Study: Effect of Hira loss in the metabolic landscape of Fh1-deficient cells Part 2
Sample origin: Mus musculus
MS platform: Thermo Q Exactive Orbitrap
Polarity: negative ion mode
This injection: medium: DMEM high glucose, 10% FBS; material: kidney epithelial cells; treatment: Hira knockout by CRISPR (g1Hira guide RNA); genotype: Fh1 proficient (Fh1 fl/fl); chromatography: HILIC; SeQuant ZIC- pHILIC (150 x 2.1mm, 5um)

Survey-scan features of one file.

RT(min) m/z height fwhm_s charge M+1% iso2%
11.26 182.033 7.5e4 10 - - -
11.26 272.054 7.4e4 7 - - -
11.28 115.040 5.6e5 158 - - -
11.28 160.061 3.2e5 10 - - -
11.28 382.551 2.9e5 12 2 40 -
11.28 74.025 2.4e5 6 - - -
11.28 154.012 2.2e5 11 - - -
11.28 71.014 1.7e5 16 - - -
11.30 631.201 5.4e5 9 1 29 -
11.30 287.050 4.2e5 11 - - -
11.30 814.267 3.6e5 9 1 40 -
11.30 265.068 2.1e5 9 - - -
11.30 448.134 1.7e5 9 - - -
11.30 343.118 1.6e5 8 - - -
11.30 97.030 1.3e5 23 - - -
11.30 291.084 1.1e5 6 - - -
11.30 221.150 8.7e4 45 - - -
11.30 836.248 8.7e4 7 - - -
11.30 767.111 8.2e4 14 - - -
11.30 498.163 8.1e4 6 - - -
11.30 200.174 7.9e4 11 - - -
11.30 622.180 6.6e4 6 - - -
11.32 337.079 2.0e5 19 - - -
11.32 805.248 1.7e5 11 1 37 -
11.32 682.233 1.6e5 10 - - -
11.32 840.280 1.4e5 10 1 45 -
11.32 131.989 1.3e5 11 - - -
11.32 132.040 1.3e5 9 - - -
11.32 423.030 1.0e5 14 - - -
11.32 213.017 9.9e4 9 - - -
11.32 83.014 7.9e4 18 - - -
11.34 474.147 4.8e5 16 1 21 -
11.34 657.213 2.0e5 12 1 29 -
11.34 132.017 1.7e5 6 - - -
11.34 520.145 1.6e5 15 - - -
11.34 284.268 9.6e4 8 - - -
11.34 653.182 8.3e4 8 - - -
11.37 273.038 3.2e5 9 - - -
11.37 703.211 8.4e4 17 - - -
11.37 196.073 7.6e4 6 - - -
11.39 524.175 2.8e5 22 1 25 10
11.39 343.091 1.9e5 9 - - -
11.39 707.242 1.7e5 11 - - -
11.39 149.061 7.2e4 76 - - -
11.41 219.164 1.2e5 54 - - -
11.41 219.167 1.1e5 21 - - -
11.43 341.109 8.4e5 22 1 17 -
11.43 243.099 8.4e5 10 1 14 -
11.43 334.126 2.6e5 9 - - -
11.43 74.025 2.3e5 13 - - -
11.43 143.035 2.3e5 26 - - -
11.43 576.213 8.7e4 15 - - -
11.43 831.261 7.1e4 7 - - -
11.43 221.067 6.9e4 23 - - -
11.45 283.105 1.1e5 14 - - -
11.45 199.098 7.8e4 41 - - -
11.45 296.038 6.8e4 9 - - -
11.45 183.103 6.8e4 38 - - -
11.45 546.158 6.7e4 8 - - -
11.45 632.174 6.6e4 11 - - -
11.47 217.083 5.6e5 9 1 8 -
11.47 426.162 9.4e4 10 - - -
11.47 404.105 7.8e4 18 - - -
11.47 189.041 7.2e4 28 - - -
11.49 173.082 8.5e4 55 - - -
11.51 449.108 2.3e5 16 - - -
11.51 142.051 1.3e5 70 - - -
11.51 180.952 1.1e5 23 - - -
11.51 118.952 9.3e4 16 - - -
11.51 243.049 8.3e4 14 - - -
11.53 247.094 6.1e5 13 1 10 -
11.53 219.186 1.2e5 49 - - -
11.53 169.123 9.8e4 33 - - -
11.53 694.191 7.7e4 14 - - -
11.56 511.125 1.6e5 24 - - -
11.56 173.009 1.4e5 15 - - -
11.56 202.036 9.4e4 11 - - -
11.56 248.078 7.2e4 6 - - -
11.58 84.009 7.1e5 143 - - -
11.58 269.089 6.2e5 9 1 9 -
11.58 190.018 3.5e5 10 - - -
11.58 363.099 2.9e5 10 1 16 -
11.58 224.023 1.4e5 9 - - -
11.58 288.084 8.3e4 8 - - -
11.58 397.130 7.2e4 13 - - -
11.58 317.114 6.8e4 9 - - -
11.60 346.056 5.9e5 21 - - -
11.60 112.041 5.8e5 14 - - -
11.60 280.104 3.7e5 10 1 13 -
11.60 156.030 1.1e5 9 - - -
11.60 386.134 9.2e4 8 - - -
11.60 187.098 7.0e4 15 - - -
11.62 104.035 8.0e5 5 - - -
11.62 103.999 7.4e5 65 - - -
11.62 183.082 6.8e5 5 - - -
11.62 261.073 4.7e5 11 - - -
11.62 231.062 4.6e5 8 - - -
11.62 185.057 4.5e5 9 - - -
11.62 74.025 4.1e5 13 - - -
11.62 144.030 4.0e5 5 - - -
